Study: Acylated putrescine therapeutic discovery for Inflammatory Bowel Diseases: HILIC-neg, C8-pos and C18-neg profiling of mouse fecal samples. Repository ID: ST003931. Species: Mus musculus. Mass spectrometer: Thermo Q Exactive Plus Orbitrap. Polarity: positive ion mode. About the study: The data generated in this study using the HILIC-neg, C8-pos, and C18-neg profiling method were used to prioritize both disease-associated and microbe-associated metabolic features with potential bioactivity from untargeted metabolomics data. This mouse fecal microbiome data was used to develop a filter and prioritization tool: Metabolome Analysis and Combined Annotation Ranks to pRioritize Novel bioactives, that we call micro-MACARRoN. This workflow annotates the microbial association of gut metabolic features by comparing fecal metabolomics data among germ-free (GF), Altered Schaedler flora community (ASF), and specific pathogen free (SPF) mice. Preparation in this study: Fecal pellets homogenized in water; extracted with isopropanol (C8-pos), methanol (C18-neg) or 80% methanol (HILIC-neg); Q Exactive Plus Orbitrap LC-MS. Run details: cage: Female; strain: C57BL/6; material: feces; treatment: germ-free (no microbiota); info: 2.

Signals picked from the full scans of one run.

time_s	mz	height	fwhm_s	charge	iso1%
260	284.331	1.1e6	3	1	23
260	862.610	4.3e5	5	1	45
260	431.809	4.1e5	5	2	55
260	506.361	1.0e6	5	2	62
260	374.344	4.4e5	7	-	-
261	504.320	3.4e5	7	-	-
261	441.325	2.9e5	5	-	-
261	424.363	2.3e5	4	-	-
261	409.343	2.4e5	4	-	-
262	548.346	2.3e5	3	1	29
262	372.347	1.3e6	13	1	27
262	468.309	6.1e5	3	1	24
262	624.913	2.4e5	5	2	81
262	512.416	2.8e5	3	1	26
263	270.315	4.0e5	3	1	24
264	328.267	5.4e5	23	-	-
264	368.259	5.5e5	14	-	-
264	498.346	3.5e5	5	2	58
264	520.359	2.0e5	5	-	-
265	609.909	2.2e5	5	2	57
265	299.222	3.7e5	10	1	20
265	451.390	4.1e5	3	1	25
265	608.410	4.0e5	5	2	61
265	297.082	3.9e5	6	-	-
266	256.300	3.3e5	3	1	20
266	389.112	2.9e5	6	-	-
266	326.378	2.7e5	4	-	-
266	314.269	2.2e5	8	-	-
266	328.321	3.1e5	7	1	30
266	518.324	5.1e5	4	1	26
266	478.293	3.9e5	4	-	-
266	413.266	2.1e5	35	1	30
267	392.314	1.0e6	14	1	25
267	370.332	7.0e5	14	1	23
267	346.332	6.4e5	6	1	20
267	631.921	4.0e5	5	2	60
267	261.243	3.0e5	5	1	18
267	328.284	2.4e5	11	-	-
267	308.295	2.3e5	8	1	18
267	532.368	2.3e5	3	1	37
267	311.258	2.1e5	4	-	-
267	357.300	5.0e5	5	1	21
267	294.240	4.1e5	7	-	-
267	623.435	3.9e5	5	2	62
268	580.412	2.2e5	5	-	-
268	413.349	3.6e5	4	-	-
268	601.422	6.1e5	5	2	71
268	402.358	5.0e5	4	1	26
268	557.396	9.5e5	5	2	60
268	579.409	9.0e5	5	2	63
268	448.342	3.2e5	4	1	23
268	404.338	3.1e5	6	1	20
268	245.226	2.9e5	5	1	20
268	514.373	2.3e5	6	-	-
268	642.422	2.0e5	5	1	45
269	535.383	1.0e6	5	2	63
269	316.285	9.3e5	5	1	17
269	272.258	7.2e5	7	1	24
269	529.458	4.0e5	4	1	37
269	469.343	1.1e6	6	2	47
269	344.352	1.1e6	10	-	-
269	513.369	1.0e6	5	2	60
270	491.356	7.0e5	6	2	44
270	340.284	2.3e5	7	1	34
270	345.356	2.8e5	10	-	-
270	250.178	2.7e5	4	-	-
271	410.324	5.4e5	3	-	-
271	653.934	4.1e5	4	2	71
271	349.235	2.2e5	5	-	-
271	331.224	7.6e5	6	1	24
271	270.243	5.0e5	4	1	16
271	227.128	4.7e5	7	-	-
271	348.288	2.2e5	12	1	33
271	494.324	8.1e5	5	1	28
271	441.321	6.7e5	7	-	-
271	463.303	2.7e5	6	1	27
271	428.337	2.3e5	7	-	-
272	313.274	1.2e6	9	-	-
272	349.181	6.5e5	6	1	21
272	448.363	2.7e5	3	1	27
272	271.154	2.2e5	6	-	-
272	419.277	3.8e5	6	1	27
272	571.393	2.1e5	4	-	-
272	371.163	5.0e5	6	1	20
272	314.277	2.9e5	8	-	-
273	237.164	4.7e5	5	1	19
273	549.380	2.6e5	5	2	41
274	237.075	1.2e6	52	-	-
274	527.367	2.8e5	6	2	80
274	854.583	2.5e5	5	1	52
274	616.444	2.2e5	5	2	60
274	360.362	7.8e5	3	1	27
274	368.316	6.8e5	7	1	23
274	390.298	6.0e5	7	1	24
274	701.372	4.7e5	4	1	33
274	414.297	3.5e5	2	2	46
274	252.045	3.1e5	22	-	-
274	596.416	6.2e5	4	1	38
274	436.309	3.8e5	4	2	40
274	458.321	2.7e5	6	-	-
274	485.347	2.2e5	8	-	-
274	390.321	2.1e5	3	-	-
275	766.531	1.2e6	4	1	47
275	810.557	5.9e5	4	1	49
275	637.431	4.9e5	5	2	70
275	696.417	3.3e5	5	1	38
275	577.374	2.6e5	4	1	46
275	322.274	4.1e5	4	1	20
275	414.297	2.7e5	2	-	-
275	328.321	1.2e6	4	1	25
275	326.305	2.6e5	7	-	-
275	352.282	2.2e5	3	-	-
276	238.067	5.3e5	52	1	13
276	636.459	4.4e5	4	-	-
276	366.298	3.1e5	4	1	28
276	482.324	9.5e5	4	1	31
276	309.240	3.5e5	7	1	22
276	660.942	4.6e5	5	2	78
276	302.938	2.2e5	69	-	-
277	422.324	3.0e5	8	-	-
277	251.047	1.3e6	6	-	-
277	652.455	3.3e5	5	2	85
278	545.344	3.8e5	4	-	-
278	586.416	9.0e5	6	2	68
278	630.442	6.4e5	5	2	71
278	439.365	6.4e5	3	1	26
278	382.331	2.2e5	9	1	39
279	564.403	1.1e6	5	2	65
279	542.390	9.7e5	5	1	27
279	608.429	7.4e5	5	2	77
279	498.364	7.2e5	7	1	21
279	555.293	4.5e5	3	1	37
279	346.332	3.4e5	3	1	20
279	573.304	3.0e5	3	1	28
279	502.294	2.0e5	3	-	-
279	520.376	6.1e5	5	2	55
279	682.955	5.0e5	5	2	80
279	498.865	4.0e5	7	2	38
279	409.343	3.7e5	3	1	30
279	437.374	2.2e5	5	-	-
280	542.892	6.0e5	5	-	-
280	391.224	1.1e6	6	1	26
280	269.247	5.6e5	8	1	20
280	685.482	1.1e6	3	1	51
280	396.291	9.9e5	4	-	-
280	351.231	7.1e5	6	-	-
280	401.247	5.9e5	5	1	23
280	656.436	3.0e5	3	-	-
280	419.257	2.3e5	4	-	-
280	657.446	2.2e5	4	-	-
280	539.321	8.8e5	8	-	-
280	243.211	5.4e5	4	1	23
280	410.307	4.6e5	4	1	39
280	347.279	3.1e5	4	-	-
280	677.496	2.3e5	3	-	-
280	369.242	2.2e5	4	-	-
281	452.284	3.0e5	4	1	25
281	365.247	2.9e5	5	1	24
281	314.269	2.4e5	4	-	-
281	395.295	2.3e5	3	-	-
281	680.527	6.7e5	2	1	41
281	671.537	5.4e5	3	1	41
281	387.205	5.4e5	4	1	24
281	636.470	5.1e5	2	1	20
281	393.222	4.6e5	5	1	26
281	455.193	3.4e5	3	-	-
281	243.232	3.4e5	4	-	-
281	359.295	3.3e5	5	-	-
281	721.553	2.9e5	3	1	57
281	457.240	2.8e5	3	-	-
281	684.486	2.3e5	3	-	-
281	469.209	2.2e5	4	-	-
281	630.511	9.3e5	2	1	40
281	345.280	4.3e5	4	-	-
281	329.249	3.5e5	3	-	-
281	704.968	3.0e5	4	2	85
281	343.265	2.7e5	4	-	-
281	629.515	2.6e5	3	-	-
281	644.526	2.5e5	3	-	-
282	229.216	9.8e5	3	-	-
282	653.477	3.7e5	3	1	32
282	401.221	3.5e5	4	-	-
282	399.251	5.4e5	3	1	35
282	513.419	4.8e5	8	-	-
282	384.260	3.9e5	6	1	20
282	342.212	3.8e5	6	-	-
282	427.267	3.7e5	9	1	29
282	422.311	2.3e5	6	-	-
282	283.263	5.5e5	9	-	-
282	568.341	2.7e5	6	-	-
282	350.304	2.1e5	7	-	-
283	337.314	2.1e5	7	-	-
283	478.293	1.2e6	4	1	29
283	379.238	5.2e5	5	1	35
283	556.387	2.7e5	6	-	-
283	407.336	2.4e5	7	1	35
283	276.261	2.4e5	5	-	-
283	341.268	2.1e5	5	-	-
283	363.251	4.1e5	3	-	-
283	578.400	2.4e5	6	-	-
